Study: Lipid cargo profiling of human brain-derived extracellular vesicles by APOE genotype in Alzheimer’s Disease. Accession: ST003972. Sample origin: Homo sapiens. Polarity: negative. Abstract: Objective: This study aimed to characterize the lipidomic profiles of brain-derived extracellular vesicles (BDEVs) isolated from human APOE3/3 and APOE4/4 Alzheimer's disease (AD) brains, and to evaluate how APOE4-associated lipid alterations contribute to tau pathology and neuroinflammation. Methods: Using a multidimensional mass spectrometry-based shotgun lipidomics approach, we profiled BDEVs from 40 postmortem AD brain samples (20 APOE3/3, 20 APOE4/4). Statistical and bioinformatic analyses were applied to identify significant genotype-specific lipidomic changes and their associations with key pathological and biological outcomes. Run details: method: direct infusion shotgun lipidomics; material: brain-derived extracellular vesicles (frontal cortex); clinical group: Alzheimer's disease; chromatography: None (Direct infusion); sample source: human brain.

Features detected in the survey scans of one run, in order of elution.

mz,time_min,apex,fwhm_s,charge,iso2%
782.568,3.01,7.0e4,3,-,-
556.305,3.02,7.3e4,9,-,-
592.363,3.04,7.2e4,12,-,-
742.942,3.06,7.1e4,4,-,-
709.442,3.07,7.2e4,5,-,-
793.504,3.08,7.0e4,5,-,-
832.609,3.09,7.0e4,7,-,-
661.548,3.09,6.6e4,3,-,-
682.574,3.10,7.2e4,4,-,-
644.558,3.10,6.5e4,9,-,-
864.614,3.11,6.6e4,4,-,-
756.555,3.12,7.0e4,7,-,-
774.965,3.17,6.6e4,4,-,-
947.515,3.17,6.6e4,10,-,-
937.942,3.17,7.3e4,4,-,-
793.504,3.18,6.9e4,5,-,-
559.954,3.20,6.9e4,5,-,-
868.607,3.21,7.2e4,16,-,-
886.942,3.23,7.0e4,3,-,-
876.652,3.23,6.4e4,4,-,-
958.923,3.23,6.2e4,4,-,-
591.404,3.24,6.9e4,7,-,-
916.619,3.24,6.2e4,4,-,-
723.981,3.25,6.5e4,6,-,-
827.563,3.26,6.4e4,4,-,-
585.435,3.27,7.2e4,3,-,-
724.529,3.30,6.7e4,3,-,-
744.955,3.31,7.1e4,3,-,-
856.500,3.31,6.1e4,5,-,-
868.536,3.32,5.5e4,6,-,-
664.348,3.33,6.2e4,6,-,-
854.521,3.37,6.7e4,5,-,-
844.948,3.37,6.6e4,4,-,-
920.944,3.37,6.5e4,3,-,-
614.529,3.39,6.9e4,6,-,-
871.627,3.42,7.3e4,6,-,-
949.567,3.45,6.7e4,7,-,-
745.523,3.45,7.2e4,5,-,-
819.633,3.46,7.2e4,11,-,-
763.511,3.46,6.6e4,4,-,-
592.363,3.48,7.0e4,7,-,-
975.836,3.48,6.5e4,7,-,-
899.531,3.53,5.8e4,6,-,-
565.334,3.54,6.4e4,5,-,-
838.596,3.55,7.0e4,5,-,-
830.593,3.56,6.8e4,8,-,-
601.324,3.56,5.7e4,4,-,-
755.579,3.58,6.8e4,8,-,-
558.314,3.58,7.1e4,8,-,-
793.504,3.59,6.7e4,9,-,-
709.442,3.61,6.9e4,7,-,-
832.609,3.62,7.3e4,4,-,-
661.547,3.62,7.1e4,9,-,-
820.951,3.65,6.4e4,7,-,-
592.363,3.65,6.7e4,9,-,-
601.461,3.65,6.2e4,6,-,-
916.619,3.66,6.8e4,7,-,-
947.515,3.67,6.0e4,4,-,-
556.305,3.68,7.3e4,13,-,-
814.597,3.68,7.2e4,9,-,-
855.506,3.68,6.5e4,4,-,-
634.337,3.71,6.8e4,5,-,-
599.529,3.72,7.1e4,5,-,-
871.536,3.72,7.1e4,6,-,-
761.554,3.73,7.0e4,6,-,-
812.508,3.73,6.9e4,7,-,-
711.626,3.73,6.7e4,5,-,-
870.660,3.74,7.2e4,5,-,-
805.544,3.74,6.8e4,9,-,-
622.373,3.76,6.9e4,6,-,-
861.597,3.76,6.9e4,5,-,-
851.563,3.76,6.2e4,7,-,-
886.943,3.78,6.7e4,4,-,-
642.947,3.78,6.5e4,5,-,-
742.941,3.78,5.0e4,4,-,-
647.467,3.79,7.2e4,6,-,-
698.471,3.79,6.5e4,4,-,-
805.521,3.79,7.2e4,13,-,-
793.504,3.80,6.0e4,3,-,-
556.305,3.82,5.9e4,4,-,-
632.492,3.82,5.5e4,3,-,-
868.607,3.84,7.3e4,8,-,-
900.528,3.84,7.2e4,4,-,-
565.334,3.84,6.9e4,6,-,-
591.404,3.86,6.5e4,5,-,-
650.368,3.86,5.8e4,8,-,-
871.536,3.87,7.3e4,6,-,-
870.515,3.87,7.1e4,4,-,-
623.529,3.87,5.6e4,4,-,-
793.504,3.88,6.3e4,5,-,-
700.485,3.88,6.2e4,7,-,-
815.528,3.88,5.7e4,5,-,-
814.597,3.90,7.0e4,6,-,-
846.622,3.93,7.1e4,8,-,-
780.590,3.93,6.6e4,3,-,-
986.936,3.95,6.6e4,5,-,-
644.559,3.96,5.1e4,3,-,-
